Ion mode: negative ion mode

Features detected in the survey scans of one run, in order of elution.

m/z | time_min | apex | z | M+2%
305.781 | 0.12 | 2.4e1 | - | -
140.897 | 0.12 | 1.8e1 | - | -
143.896 | 0.14 | 1.8e1 | - | -
246.857 | 0.15 | 9.1e0 | - | -
322.735 | 0.15 | 4.1e0 | - | -
187.891 | 0.17 | 1.0e1 | - | -
175.885 | 0.17 | 8.4e0 | - | -
115.919 | 0.17 | 7.1e0 | - | -
103.921 | 0.19 | 7.1e0 | - | -
305.878 | 0.19 | 4.1e0 | - | -
148.901 | 0.20 | 1.2e1 | - | -
166.890 | 0.22 | 9.1e0 | - | -
188.889 | 0.22 | 6.1e0 | - | -
446.680 | 0.22 | 5.1e0 | - | -
217.826 | 0.24 | 1.2e1 | - | -
542.736 | 0.24 | 6.9e0 | - | -
189.891 | 0.24 | 5.1e0 | - | -
116.927 | 0.27 | 9.1e0 | - | -
216.828 | 0.29 | 1.0e1 | - | -
220.824 | 0.31 | 1.9e1 | - | -
137.009 | 0.31 | 1.7e1 | - | -
247.941 | 0.31 | 1.6e1 | - | -
215.831 | 0.31 | 3.0e0 | - | -
240.865 | 0.32 | 1.2e1 | - | -
190.925 | 0.32 | 7.1e0 | - | -
401.805 | 0.32 | 6.1e0 | - | -
145.895 | 0.34 | 1.1e1 | - | -
536.730 | 0.36 | 8.1e0 | - | -
163.887 | 0.36 | 7.1e0 | - | -
140.898 | 0.37 | 1.5e1 | - | -
178.890 | 0.37 | 4.1e0 | - | -
246.853 | 0.39 | 1.2e1 | - | -
222.829 | 0.39 | 1.1e1 | - | -
392.821 | 0.43 | 1.9e1 | - | -
145.900 | 0.43 | 1.2e1 | - | -
102.946 | 0.44 | 1.3e1 | - | -
214.827 | 0.44 | 1.2e1 | - | -
357.715 | 0.44 | 8.7e0 | - | -
137.010 | 0.48 | 1.4e1 | - | -
180.854 | 0.48 | 1.1e1 | - | -
244.865 | 0.48 | 8.1e0 | - | -
233.819 | 0.48 | 5.1e0 | - | -
557.628 | 0.48 | 5.1e0 | - | -
101.968 | 0.48 | 4.1e0 | - | -
539.703 | 0.53 | 5.1e0 | - | -
144.895 | 0.54 | 1.9e1 | - | -
220.822 | 0.54 | 8.1e0 | - | -
605.592 | 0.54 | 7.1e0 | - | -
116.929 | 0.56 | 9.1e0 | - | -
103.920 | 0.56 | 9.1e0 | - | -
322.761 | 0.56 | 7.2e0 | - | -
142.895 | 0.58 | 2.2e1 | - | -
140.898 | 0.58 | 1.8e1 | - | -
307.787 | 0.58 | 1.6e1 | - | -
258.825 | 0.61 | 5.1e0 | - | -
302.777 | 0.63 | 1.9e1 | - | -
214.824 | 0.65 | 6.1e0 | - | -
186.887 | 0.68 | 6.1e0 | - | -
457.816 | 0.70 | 1.0e1 | - | -
464.983 | 0.95 | 2.3e1 | - | -
571.054 | 0.97 | 2.5e1 | - | -
861.029 | 0.99 | 2.3e1 | - | -
612.879 | 1.02 | 2.2e1 | - | -
846.032 | 1.02 | 1.7e1 | - | -
541.933 | 1.05 | 2.1e1 | - | -
543.929 | 1.05 | 1.4e1 | - | -
146.896 | 1.11 | 2.2e1 | - | -
302.785 | 1.11 | 1.8e1 | - | -
137.009 | 1.11 | 1.4e1 | - | -
142.894 | 1.12 | 1.2e1 | - | -
445.973 | 1.14 | 2.0e1 | - | -
187.889 | 1.14 | 1.0e1 | - | -
190.887 | 1.14 | 9.6e0 | - | -
238.868 | 1.14 | 9.1e0 | - | -
148.897 | 1.17 | 1.1e1 | - | -
134.869 | 1.17 | 4.5e0 | - | -
143.897 | 1.19 | 1.8e1 | - | -
146.942 | 1.22 | 8.1e0 | - | -
140.898 | 1.24 | 1.4e1 | - | -
307.792 | 1.26 | 1.6e1 | - | -
301.788 | 1.28 | 1.4e1 | - | -
145.901 | 1.28 | 8.8e0 | - | -
350.916 | 1.31 | 1.9e1 | - | -
401.786 | 1.31 | 7.7e0 | - | -
166.887 | 1.31 | 7.2e0 | - | -
513.936 | 1.33 | 1.5e1 | - | -
396.817 | 1.33 | 1.1e1 | - | -
310.782 | 1.38 | 1.9e1 | - | -
247.941 | 1.38 | 1.8e1 | - | -
591.872 | 1.46 | 5.4e0 | - | -
187.889 | 1.48 | 9.1e0 | - | -
296.793 | 1.48 | 8.1e0 | - | -
401.804 | 1.51 | 8.1e0 | - | -
242.859 | 1.51 | 7.7e0 | - | -
178.850 | 1.55 | 1.4e1 | - | -
270.857 | 1.55 | 8.9e0 | - | -
143.900 | 1.56 | 2.1e1 | - | -
303.787 | 1.56 | 2.0e1 | - | -
341.109 | 1.56 | 1.8e1 | - | -
449.680 | 1.56 | 7.1e0 | - | -
